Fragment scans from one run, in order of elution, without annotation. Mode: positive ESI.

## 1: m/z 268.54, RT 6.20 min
| Ion m/z | height |
| ----- | ----- |
| 203.11 | 32 |
| 205.11 | 67 |
| 209.08 | 269 |
| 209.90 | 77 |
| 210.95 | 67 |
| 212.07 | 79 |
| 220.93 | 63 |
| 222.22 | 39 |
| 231.12 | 121 |
| 233.09 | 104 |
| 235.00 | 66 |
| 237.06 | 999 |
| 248.95 | 274 |
| 250.12 | 67 |
| 251.13 | 306 |
| 251.87 | 30 |
| 253.77 | 28 |
| 266.15 | 51 |

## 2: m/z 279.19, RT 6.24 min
| Ion m/z | height |
| ----- | ----- |
| 200.90 | 351 |
| 204.68 | 62 |
| 206.97 | 100 |
| 209.23 | 163 |
| 217.19 | 147 |
| 218.99 | 999 |
| 221.01 | 260 |
| 231.03 | 58 |
| 232.88 | 73 |
| 234.97 | 127 |
| 236.93 | 63 |
| 241.08 | 165 |
| 243.07 | 72 |
| 252.04 | 65 |
| 259.13 | 359 |
| 260.11 | 219 |
| 261.21 | 278 |
| 262.06 | 150 |

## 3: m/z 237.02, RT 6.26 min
| Ion m/z | height |
| ----- | ----- |
| 201.09 | 47 |
| 202.09 | 23 |
| 205.02 | 35 |
| 206.96 | 95 |
| 209.02 | 999 |
| 211.99 | 27 |
| 215.91 | 38 |
| 217.09 | 138 |
| 218.16 | 33 |
| 219.08 | 361 |
| 220.15 | 22 |

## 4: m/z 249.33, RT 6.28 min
| Ion m/z | height |
| ----- | ----- |
| 201.02 | 63 |
| 203.27 | 50 |
| 204.90 | 62 |
| 213.10 | 159 |
| 214.05 | 40 |
| 221.22 | 53 |
| 229.16 | 155 |
| 230.03 | 85 |
| 231.14 | 999 |
| 232.06 | 157 |
| 235.97 | 24 |
| 236.87 | 30 |

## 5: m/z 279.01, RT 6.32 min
| Ion m/z | height |
| ----- | ----- |
| 200.92 | 88 |
| 202.99 | 99 |
| 207.07 | 170 |
| 215.01 | 68 |
| 219.02 | 999 |
| 219.86 | 82 |
| 221.13 | 277 |
| 222.07 | 93 |
| 231.02 | 65 |
| 232.18 | 86 |
| 232.84 | 119 |
| 235.16 | 211 |
| 243.12 | 215 |
| 249.16 | 85 |
| 259.15 | 608 |
| 260.19 | 175 |
| 261.09 | 157 |
| 261.98 | 73 |

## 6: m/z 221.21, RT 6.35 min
| Ion m/z | height |
| ----- | ----- |
| 200.05 | 25 |
| 201.05 | 572 |
| 201.79 | 86 |
| 203.12 | 999 |
| 203.91 | 72 |
| 205.22 | 124 |
| 206.22 | 21 |
| 209.07 | 113 |
| 212.32 | 49 |
| 218.96 | 68 |
| 220.97 | 64 |

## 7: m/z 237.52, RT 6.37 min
| Ion m/z | height |
| ----- | ----- |
| 201.10 | 67 |
| 207.14 | 55 |
| 209.02 | 999 |
| 210.05 | 171 |
| 217.17 | 128 |
| 218.06 | 56 |
| 219.07 | 245 |
| 219.46 | 31 |
| 221.03 | 98 |
| 222.77 | 37 |
| 225.72 | 21 |

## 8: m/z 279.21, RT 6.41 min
| Ion m/z | height |
| ----- | ----- |
| 201.09 | 422 |
| 206.96 | 53 |
| 219.01 | 999 |
| 219.99 | 127 |
| 220.99 | 80 |
| 221.85 | 45 |
| 224.35 | 50 |
| 231.06 | 51 |
| 233.12 | 62 |
| 233.94 | 85 |
| 235.10 | 121 |
| 237.93 | 57 |
| 241.09 | 94 |
| 249.18 | 48 |
| 251.15 | 71 |
| 259.09 | 431 |
| 260.22 | 93 |
| 261.21 | 164 |

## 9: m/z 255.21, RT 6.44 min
| Ion m/z | height |
| ----- | ----- |
| 201.12 | 105 |
| 207.04 | 266 |
| 210.96 | 98 |
| 213.00 | 76 |
| 215.02 | 54 |
| 217.16 | 624 |
| 219.14 | 193 |
| 221.06 | 267 |
| 225.11 | 84 |
| 227.02 | 68 |
| 232.02 | 44 |
| 232.92 | 116 |
| 235.07 | 679 |
| 236.09 | 69 |
| 237.07 | 999 |
| 238.06 | 69 |
| 239.72 | 53 |
| 243.15 | 149 |

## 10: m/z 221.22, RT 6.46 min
| Ion m/z | height |
| ----- | ----- |
| 200.44 | 46 |
| 201.02 | 108 |
| 201.95 | 112 |
| 203.07 | 999 |
| 204.01 | 56 |
| 204.87 | 56 |
| 206.90 | 72 |
| 207.85 | 22 |
| 219.06 | 29 |

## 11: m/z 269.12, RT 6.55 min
| Ion m/z | height |
| ----- | ----- |
| 203.14 | 48 |
| 205.22 | 56 |
| 207.10 | 65 |
| 209.04 | 371 |
| 211.09 | 92 |
| 213.19 | 49 |
| 224.06 | 45 |
| 227.22 | 61 |
| 231.21 | 72 |
| 231.84 | 40 |
| 233.10 | 110 |
| 235.06 | 87 |
| 237.06 | 999 |
| 237.92 | 175 |
| 240.92 | 87 |
| 249.08 | 210 |
| 249.96 | 80 |
| 251.05 | 447 |

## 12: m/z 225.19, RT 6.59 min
| Ion m/z | height |
| ----- | ----- |
| 201.95 | 22 |
| 205.09 | 238 |
| 206.05 | 81 |
| 207.12 | 999 |
| 208.01 | 121 |

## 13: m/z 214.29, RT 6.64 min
| Ion m/z | height |
| ----- | ----- |
| 200.96 | 999 |
| 202.00 | 141 |
| 202.78 | 245 |
| 203.94 | 467 |

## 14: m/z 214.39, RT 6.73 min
| Ion m/z | height |
| ----- | ----- |
| 200.90 | 43 |
| 203.02 | 999 |

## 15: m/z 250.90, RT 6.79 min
| Ion m/z | height |
| ----- | ----- |
| 203.19 | 158 |
| 205.17 | 481 |
| 206.99 | 106 |
| 213.09 | 155 |
| 214.15 | 64 |
| 215.17 | 769 |
| 217.92 | 40 |
| 223.00 | 115 |
| 231.16 | 881 |
| 231.98 | 350 |
| 233.11 | 999 |
| 235.11 | 104 |
| 235.92 | 119 |
| 237.02 | 38 |
| 237.89 | 71 |
| 238.87 | 102 |
| 240.63 | 97 |
| 248.82 | 46 |

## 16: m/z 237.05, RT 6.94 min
| Ion m/z | height |
| ----- | ----- |
| 201.14 | 65 |
| 205.73 | 33 |
| 207.14 | 63 |
| 209.09 | 999 |
| 210.00 | 85 |
| 217.05 | 233 |
| 218.01 | 43 |
| 219.12 | 381 |
| 220.02 | 44 |
| 221.29 | 93 |

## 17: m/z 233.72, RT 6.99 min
| Ion m/z | height |
| ----- | ----- |
| 200.06 | 23 |
| 202.12 | 35 |
| 203.88 | 84 |
| 205.03 | 66 |
| 207.11 | 160 |
| 208.55 | 96 |
| 210.96 | 130 |
| 213.97 | 252 |
| 215.11 | 999 |
| 216.17 | 141 |
| 217.05 | 142 |
| 218.01 | 43 |
| 218.97 | 92 |
| 220.85 | 67 |
| 233.56 | 23 |

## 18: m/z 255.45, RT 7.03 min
| Ion m/z | height |
| ----- | ----- |
| 201.12 | 175 |
| 202.92 | 113 |
| 207.11 | 61 |
| 208.20 | 226 |
| 210.13 | 116 |
| 211.05 | 144 |
| 217.11 | 260 |
| 217.96 | 69 |
| 219.16 | 478 |
| 219.44 | 125 |
| 221.00 | 170 |
| 224.70 | 351 |
| 227.12 | 70 |
| 235.08 | 999 |
| 236.15 | 169 |
| 237.10 | 811 |
| 238.83 | 195 |
| 243.97 | 53 |

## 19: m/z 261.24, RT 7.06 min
| Ion m/z | height |
| ----- | ----- |
| 203.18 | 62 |
| 205.06 | 235 |
| 215.06 | 119 |
| 216.06 | 65 |
| 217.02 | 181 |
| 218.22 | 241 |
| 224.05 | 79 |
| 225.02 | 89 |
| 230.10 | 131 |
| 231.06 | 157 |
| 237.92 | 48 |
| 241.09 | 999 |
| 242.12 | 68 |
| 243.01 | 386 |
| 245.92 | 108 |
| 247.03 | 122 |
| 258.16 | 97 |
| 258.86 | 116 |

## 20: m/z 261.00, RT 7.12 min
| Ion m/z | height |
| ----- | ----- |
| 201.11 | 296 |
| 202.11 | 115 |
| 203.35 | 108 |
| 215.08 | 96 |
| 217.08 | 57 |
| 219.05 | 186 |
| 220.05 | 123 |
| 223.17 | 283 |
| 224.96 | 112 |
| 229.93 | 147 |
| 231.10 | 107 |
| 233.05 | 297 |
| 239.06 | 91 |
| 240.15 | 140 |
| 241.13 | 770 |
| 242.17 | 299 |
| 243.06 | 999 |
| 243.90 | 85 |

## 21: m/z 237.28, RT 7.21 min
| Ion m/z | height |
| ----- | ----- |
| 201.09 | 60 |
| 206.95 | 95 |
| 209.08 | 999 |
| 210.12 | 135 |
| 217.14 | 180 |
| 218.15 | 39 |
| 219.05 | 410 |
| 220.83 | 35 |

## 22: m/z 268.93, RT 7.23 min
| Ion m/z | height |
| ----- | ----- |
| 205.21 | 42 |
| 209.12 | 264 |
| 211.22 | 111 |
| 213.13 | 32 |
| 220.54 | 26 |
| 222.08 | 54 |
| 224.98 | 60 |
| 231.14 | 39 |
| 233.11 | 43 |
| 237.03 | 999 |
| 238.15 | 49 |
| 249.04 | 146 |
| 250.07 | 51 |
| 251.05 | 242 |

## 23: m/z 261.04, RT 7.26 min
| Ion m/z | height |
| ----- | ----- |
| 200.22 | 59 |
| 203.03 | 72 |
| 205.05 | 166 |
| 213.10 | 126 |
| 214.02 | 88 |
| 216.97 | 762 |
| 219.11 | 75 |
| 223.16 | 193 |
| 224.98 | 781 |
| 229.88 | 65 |
| 230.92 | 537 |
| 233.17 | 181 |
| 233.94 | 280 |
| 238.62 | 111 |
| 241.19 | 923 |
| 243.13 | 999 |
| 244.03 | 81 |
| 248.04 | 64 |

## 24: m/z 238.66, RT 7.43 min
| Ion m/z | height |
| ----- | ----- |
| 201.13 | 119 |
| 202.23 | 33 |
| 203.12 | 101 |
| 209.05 | 999 |
| 210.03 | 153 |
| 219.12 | 396 |
| 220.15 | 75 |
| 221.12 | 251 |

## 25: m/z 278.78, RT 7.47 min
| Ion m/z | height |
| ----- | ----- |
| 200.95 | 83 |
| 203.15 | 509 |
| 203.94 | 85 |
| 205.10 | 119 |
| 213.22 | 96 |
| 214.24 | 95 |
| 219.06 | 999 |
| 221.09 | 127 |
| 223.06 | 326 |
| 231.17 | 618 |
| 241.08 | 224 |
| 244.00 | 105 |
| 249.12 | 481 |
| 250.23 | 125 |
| 258.02 | 79 |
| 259.07 | 162 |
| 261.18 | 67 |
| 266.77 | 70 |

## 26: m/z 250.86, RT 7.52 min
| Ion m/z | height |
| ----- | ----- |
| 202.03 | 47 |
| 203.14 | 323 |
| 204.17 | 70 |
| 205.12 | 117 |
| 206.31 | 23 |
| 207.04 | 72 |
| 209.12 | 23 |
| 213.14 | 211 |
| 215.04 | 32 |
| 221.13 | 51 |
| 222.09 | 51 |
| 222.96 | 34 |
| 225.85 | 22 |
| 231.11 | 999 |
| 232.06 | 226 |
| 233.06 | 214 |
| 234.11 | 31 |

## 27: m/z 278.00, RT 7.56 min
| Ion m/z | height |
| ----- | ----- |
| 201.05 | 187 |
| 203.11 | 637 |
| 205.12 | 230 |
| 213.04 | 371 |
| 215.13 | 74 |
| 217.16 | 230 |
| 219.00 | 568 |
| 221.11 | 453 |
| 223.09 | 366 |
| 225.93 | 87 |
| 231.14 | 999 |
| 232.15 | 187 |
| 241.14 | 384 |
| 249.12 | 919 |
| 250.14 | 110 |
| 256.99 | 123 |
| 259.13 | 359 |
| 261.18 | 208 |

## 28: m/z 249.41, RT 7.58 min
| Ion m/z | height |
| ----- | ----- |
| 201.10 | 65 |
| 203.11 | 600 |
| 204.12 | 29 |
| 205.14 | 87 |
| 211.97 | 28 |
| 213.12 | 274 |
| 221.11 | 149 |
| 229.04 | 175 |
| 230.18 | 74 |
| 231.12 | 999 |
| 232.20 | 89 |
| 233.09 | 88 |
| 234.92 | 22 |
| 236.08 | 33 |
| 238.95 | 27 |

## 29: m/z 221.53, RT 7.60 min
| Ion m/z | height |
| ----- | ----- |
| 201.02 | 29 |
| 202.06 | 178 |
| 203.08 | 999 |
| 203.99 | 101 |
| 204.37 | 82 |
| 205.03 | 144 |
| 208.06 | 41 |

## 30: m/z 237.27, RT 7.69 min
| Ion m/z | height |
| ----- | ----- |
| 201.16 | 55 |
| 202.02 | 55 |
| 202.93 | 29 |
| 207.15 | 69 |
| 209.06 | 999 |
| 209.97 | 122 |
| 217.08 | 240 |
| 218.01 | 53 |
| 219.08 | 360 |
| 219.87 | 46 |
| 221.05 | 33 |
| 227.02 | 30 |

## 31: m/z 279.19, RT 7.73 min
| Ion m/z | height |
| ----- | ----- |
| 201.00 | 334 |
| 203.10 | 167 |
| 205.04 | 62 |
| 219.04 | 999 |
| 219.91 | 48 |
| 221.06 | 406 |
| 222.05 | 110 |
| 223.08 | 101 |
| 233.32 | 97 |
| 235.03 | 55 |
| 241.05 | 75 |
| 243.17 | 281 |
| 248.97 | 153 |
| 257.33 | 66 |
| 259.16 | 460 |
| 260.16 | 112 |
| 261.14 | 949 |
| 278.84 | 61 |

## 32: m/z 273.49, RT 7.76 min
| Ion m/z | height |
| ----- | ----- |
| 204.02 | 315 |
| 212.22 | 461 |
| 213.22 | 117 |
| 221.11 | 160 |
| 225.96 | 327 |
| 229.22 | 125 |
| 232.82 | 119 |
| 238.82 | 104 |
| 240.16 | 267 |
| 246.14 | 366 |
| 247.75 | 381 |
| 249.07 | 184 |
| 251.14 | 113 |
| 253.20 | 315 |
| 254.11 | 517 |
| 255.07 | 999 |
| 273.15 | 155 |
| 273.81 | 341 |

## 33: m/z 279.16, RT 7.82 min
| Ion m/z | height |
| ----- | ----- |
| 200.99 | 197 |
| 203.07 | 121 |
| 205.06 | 103 |
| 208.13 | 76 |
| 209.06 | 127 |
| 213.12 | 89 |
| 215.25 | 56 |
| 217.06 | 119 |
| 218.98 | 859 |
| 221.01 | 113 |
| 223.16 | 63 |
| 231.16 | 133 |
| 235.48 | 64 |
| 241.19 | 165 |
| 243.12 | 594 |
| 249.00 | 132 |
| 259.12 | 723 |
| 261.11 | 999 |

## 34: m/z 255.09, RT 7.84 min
| Ion m/z | height |
| ----- | ----- |
| 201.00 | 371 |
| 206.94 | 194 |
| 210.06 | 161 |
| 216.91 | 180 |
| 217.23 | 87 |
| 219.13 | 679 |
| 220.86 | 612 |
| 225.05 | 110 |
| 226.28 | 126 |
| 226.93 | 291 |
| 233.92 | 131 |
| 235.10 | 999 |
| 236.26 | 267 |
| 237.05 | 790 |
| 238.04 | 111 |
| 239.17 | 276 |
| 243.12 | 327 |
| 248.09 | 140 |

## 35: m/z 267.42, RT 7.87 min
| Ion m/z | height |
| ----- | ----- |
| 203.03 | 96 |
| 209.15 | 308 |
| 211.01 | 181 |
| 220.11 | 136 |
| 221.07 | 98 |
| 222.31 | 158 |
| 223.03 | 150 |
| 229.09 | 106 |
| 231.15 | 351 |
| 235.04 | 426 |
| 235.93 | 98 |
| 237.98 | 104 |
| 247.21 | 999 |
| 248.05 | 206 |
| 249.09 | 684 |
| 249.46 | 133 |
| 250.09 | 489 |
| 251.14 | 97 |

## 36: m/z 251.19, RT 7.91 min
| Ion m/z | height |
| ----- | ----- |
| 203.24 | 93 |
| 205.12 | 999 |
| 206.10 | 59 |
| 207.15 | 35 |
| 208.16 | 24 |
| 209.13 | 49 |
| 213.20 | 47 |
| 214.39 | 34 |
| 215.03 | 196 |
| 223.01 | 95 |
| 231.13 | 543 |
| 232.01 | 73 |
| 233.07 | 424 |
| 233.54 | 28 |
| 234.14 | 132 |
| 235.06 | 85 |
| 246.92 | 45 |

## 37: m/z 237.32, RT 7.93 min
| Ion m/z | height |
| ----- | ----- |
| 201.07 | 76 |
| 207.04 | 74 |
| 209.04 | 999 |
| 210.13 | 95 |
| 215.06 | 29 |
| 217.10 | 245 |
| 218.02 | 58 |
| 219.04 | 208 |
| 219.46 | 30 |
| 220.11 | 32 |
| 221.02 | 25 |
| 222.87 | 26 |
| 224.28 | 27 |
| 225.35 | 23 |

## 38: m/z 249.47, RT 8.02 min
| Ion m/z | height |
| ----- | ----- |
| 203.21 | 29 |
| 205.02 | 223 |
| 213.05 | 176 |
| 214.05 | 94 |
| 229.07 | 83 |
| 230.05 | 49 |
| 231.06 | 999 |
| 232.02 | 269 |
| 235.12 | 40 |
| 249.65 | 23 |

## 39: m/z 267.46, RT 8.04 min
| Ion m/z | height |
| ----- | ----- |
| 207.93 | 62 |
| 209.19 | 305 |
| 211.16 | 125 |
| 213.05 | 260 |
| 213.51 | 65 |
| 221.15 | 51 |
| 229.28 | 78 |
| 231.23 | 177 |
| 233.03 | 185 |
| 235.04 | 295 |
| 237.10 | 111 |
| 239.16 | 135 |
| 247.18 | 442 |
| 248.04 | 85 |
| 249.15 | 999 |
| 250.00 | 245 |
| 250.94 | 93 |
| 255.83 | 56 |

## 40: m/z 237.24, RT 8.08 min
| Ion m/z | height |
| ----- | ----- |
| 200.04 | 21 |
| 201.17 | 29 |
| 206.95 | 35 |
| 208.21 | 25 |
| 209.08 | 999 |
| 214.92 | 20 |
| 217.13 | 256 |
| 218.00 | 34 |
| 219.11 | 214 |
| 221.72 | 97 |
| 222.45 | 33 |
| 223.44 | 66 |
| 224.55 | 39 |

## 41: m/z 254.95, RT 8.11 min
| Ion m/z | height |
| ----- | ----- |
| 201.96 | 98 |
| 203.05 | 179 |
| 207.08 | 170 |
| 213.05 | 39 |
| 217.08 | 386 |
| 218.21 | 103 |
| 219.19 | 472 |
| 221.11 | 999 |
| 223.25 | 51 |
| 225.03 | 157 |
| 227.15 | 85 |
| 228.82 | 60 |
| 235.15 | 684 |
| 235.52 | 218 |
| 236.07 | 421 |
| 237.23 | 569 |
| 238.12 | 57 |
| 253.05 | 49 |

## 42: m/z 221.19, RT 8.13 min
| Ion m/z | height |
| ----- | ----- |
| 201.09 | 883 |
| 202.04 | 161 |
| 202.96 | 999 |
| 204.17 | 379 |
| 208.15 | 107 |
| 209.02 | 141 |
| 210.06 | 130 |
| 211.14 | 99 |

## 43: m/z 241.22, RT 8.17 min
| Ion m/z | height |
| ----- | ----- |
| 200.04 | 40 |
| 200.92 | 52 |
| 203.06 | 45 |
| 203.92 | 23 |
| 204.97 | 73 |
| 205.64 | 23 |
| 206.94 | 37 |
| 208.02 | 42 |
| 209.05 | 55 |
| 211.34 | 35 |
| 220.12 | 22 |
| 221.00 | 441 |
| 222.05 | 125 |
| 223.08 | 999 |
| 225.73 | 41 |
| 227.03 | 76 |
| 228.03 | 44 |
| 238.93 | 63 |

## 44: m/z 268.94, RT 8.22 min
| Ion m/z | height |
| ----- | ----- |
| 205.16 | 93 |
| 206.92 | 32 |
| 209.09 | 277 |
| 210.99 | 34 |
| 215.16 | 200 |
| 223.15 | 70 |
| 231.19 | 35 |
| 233.15 | 196 |
| 235.07 | 52 |
| 237.07 | 999 |
| 237.88 | 92 |
| 239.02 | 23 |
| 249.15 | 233 |
| 249.43 | 25 |
| 250.14 | 77 |
| 251.17 | 657 |
| 252.01 | 44 |
| 254.90 | 31 |

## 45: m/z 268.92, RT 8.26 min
| Ion m/z | height |
| ----- | ----- |
| 205.14 | 173 |
| 207.10 | 36 |
| 209.08 | 244 |
| 211.05 | 39 |
| 215.11 | 107 |
| 223.13 | 50 |
| 225.18 | 31 |
| 233.19 | 560 |
| 234.14 | 30 |
| 235.20 | 34 |
| 237.06 | 853 |
| 238.06 | 40 |
| 249.07 | 183 |
| 249.39 | 46 |
| 250.13 | 47 |
| 251.12 | 999 |
| 252.14 | 126 |
| 266.71 | 30 |

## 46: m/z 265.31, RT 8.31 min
| Ion m/z | height |
| ----- | ----- |
| 202.57 | 25 |
| 203.18 | 82 |
| 204.85 | 137 |
| 209.17 | 70 |
| 210.12 | 30 |
| 219.10 | 99 |
| 229.18 | 512 |
| 234.04 | 27 |
| 235.99 | 50 |
| 236.82 | 70 |
| 238.25 | 38 |
| 245.07 | 999 |
| 245.82 | 165 |
| 247.20 | 255 |
| 248.09 | 358 |
| 250.06 | 47 |
| 251.18 | 53 |
| 265.11 | 258 |

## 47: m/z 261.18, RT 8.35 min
| Ion m/z | height |
| ----- | ----- |
| 200.07 | 170 |
| 202.95 | 242 |
| 204.76 | 99 |
| 213.09 | 201 |
| 214.22 | 130 |
| 216.95 | 64 |
| 219.27 | 107 |
| 223.44 | 129 |
| 229.96 | 114 |
| 230.91 | 305 |
| 232.22 | 127 |
| 241.12 | 999 |
| 242.10 | 110 |
| 243.07 | 599 |
| 245.04 | 67 |
| 248.56 | 183 |
| 258.95 | 168 |
| 259.47 | 217 |

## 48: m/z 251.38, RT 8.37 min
| Ion m/z | height |
| ----- | ----- |
| 203.06 | 71 |
| 205.05 | 58 |
| 206.22 | 42 |
| 213.17 | 272 |
| 214.08 | 32 |
| 215.12 | 89 |
| 219.09 | 36 |
| 224.13 | 66 |
| 231.11 | 999 |
| 232.11 | 130 |
| 233.17 | 315 |
| 234.05 | 31 |
| 234.63 | 52 |
| 236.11 | 34 |

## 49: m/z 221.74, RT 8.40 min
| Ion m/z | height |
| ----- | ----- |
| 202.05 | 40 |
| 203.02 | 999 |
| 204.12 | 157 |
| 205.13 | 112 |
| 206.04 | 43 |
| 208.30 | 36 |

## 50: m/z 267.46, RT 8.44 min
| Ion m/z | height |
| ----- | ----- |
| 201.10 | 161 |
| 203.02 | 85 |
| 211.04 | 221 |
| 212.96 | 86 |
| 220.16 | 48 |
| 229.23 | 83 |
| 231.17 | 56 |
| 233.05 | 136 |
| 235.05 | 56 |
| 239.10 | 43 |
| 244.95 | 56 |
| 247.11 | 276 |
| 248.11 | 60 |
| 249.14 | 999 |
| 249.95 | 92 |
| 251.16 | 87 |
| 252.91 | 48 |
| 264.95 | 43 |

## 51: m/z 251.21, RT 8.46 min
| Ion m/z | height |
| ----- | ----- |
| 203.15 | 76 |
| 205.16 | 88 |
| 212.95 | 38 |
| 215.21 | 150 |
| 215.70 | 23 |
| 218.93 | 33 |
| 221.42 | 27 |
| 222.06 | 39 |
| 222.97 | 53 |
| 229.01 | 24 |
| 231.15 | 999 |
| 232.08 | 151 |
| 233.12 | 352 |
| 234.09 | 117 |

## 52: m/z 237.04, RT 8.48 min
| Ion m/z | height |
| ----- | ----- |
| 201.09 | 90 |
| 202.11 | 43 |
| 207.02 | 344 |
| 208.23 | 40 |
| 209.06 | 999 |
| 210.00 | 60 |
| 215.92 | 37 |
| 217.07 | 364 |
| 218.15 | 151 |
| 219.11 | 744 |
| 220.17 | 65 |
| 223.88 | 46 |
| 234.90 | 29 |

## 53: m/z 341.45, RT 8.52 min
| Ion m/z | height |
| ----- | ----- |
| 212.19 | 163 |
| 213.21 | 44 |
| 270.16 | 29 |
| 295.17 | 25 |
| 322.69 | 75 |
| 323.31 | 205 |
| 324.18 | 999 |
| 324.59 | 49 |
| 325.17 | 85 |

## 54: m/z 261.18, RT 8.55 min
| Ion m/z | height |
| ----- | ----- |
| 200.11 | 88 |
| 201.05 | 168 |
| 202.22 | 177 |
| 205.02 | 404 |
| 213.01 | 152 |
| 213.66 | 253 |
| 215.20 | 289 |
| 226.03 | 277 |
| 241.15 | 999 |
| 242.33 | 152 |
| 243.13 | 999 |
| 244.02 | 175 |
| 246.82 | 77 |
| 248.77 | 215 |
| 251.02 | 115 |
| 257.93 | 168 |
| 258.87 | 358 |
| 261.15 | 324 |

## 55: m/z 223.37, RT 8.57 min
| Ion m/z | height |
| ----- | ----- |
| 203.03 | 999 |
| 204.07 | 167 |
| 205.10 | 811 |
| 206.14 | 104 |
| 210.92 | 63 |
| 212.34 | 100 |

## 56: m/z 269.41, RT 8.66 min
| Ion m/z | height |
| ----- | ----- |
| 207.12 | 59 |
| 209.11 | 491 |
| 209.97 | 88 |
| 217.03 | 57 |
| 224.07 | 141 |
| 225.12 | 63 |
| 226.14 | 104 |
| 227.11 | 53 |
| 231.04 | 100 |
| 234.42 | 66 |
| 235.05 | 144 |
| 237.05 | 999 |
| 238.03 | 191 |
| 247.06 | 68 |
| 249.03 | 431 |
| 251.13 | 421 |
| 251.97 | 102 |
| 255.97 | 87 |

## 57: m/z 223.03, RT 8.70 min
| Ion m/z | height |
| ----- | ----- |
| 200.06 | 32 |
| 203.06 | 588 |
| 204.16 | 243 |
| 205.06 | 999 |
| 205.87 | 73 |

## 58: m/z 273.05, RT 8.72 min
| Ion m/z | height |
| ----- | ----- |
| 206.15 | 185 |
| 211.15 | 141 |
| 214.05 | 113 |
| 214.98 | 126 |
| 226.87 | 160 |
| 229.96 | 137 |
| 231.35 | 105 |
| 235.26 | 93 |
| 236.10 | 96 |
| 239.17 | 201 |
| 240.16 | 172 |
| 240.66 | 149 |
| 243.10 | 355 |
| 253.50 | 343 |
| 254.04 | 999 |
| 255.07 | 302 |
| 256.26 | 300 |
| 273.08 | 281 |

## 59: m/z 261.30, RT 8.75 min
| Ion m/z | height |
| ----- | ----- |
| 201.34 | 67 |
| 205.12 | 83 |
| 206.22 | 66 |
| 213.15 | 77 |
| 214.22 | 64 |
| 215.00 | 135 |
| 216.06 | 199 |
| 217.04 | 212 |
| 218.02 | 117 |
| 231.08 | 178 |
| 232.97 | 560 |
| 241.10 | 999 |
| 241.43 | 100 |
| 242.14 | 136 |
| 243.08 | 210 |
| 258.22 | 69 |
| 259.04 | 163 |
| 261.02 | 73 |

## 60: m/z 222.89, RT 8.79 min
| Ion m/z | height |
| ----- | ----- |
| 203.04 | 843 |
| 204.05 | 120 |
| 205.02 | 999 |
| 206.03 | 140 |
| 206.85 | 31 |
| 209.98 | 37 |
| 210.96 | 75 |

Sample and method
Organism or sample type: Glutamicibacter arilaitensis
Instrument: impact
Treatment: untreated (no desferrioxamine)
Setting: large scale culture
Strain: JB182
Medium: 10% liquid cheese curd medium
Study: fractionated extractions JB182 qTOF Fractions D E F
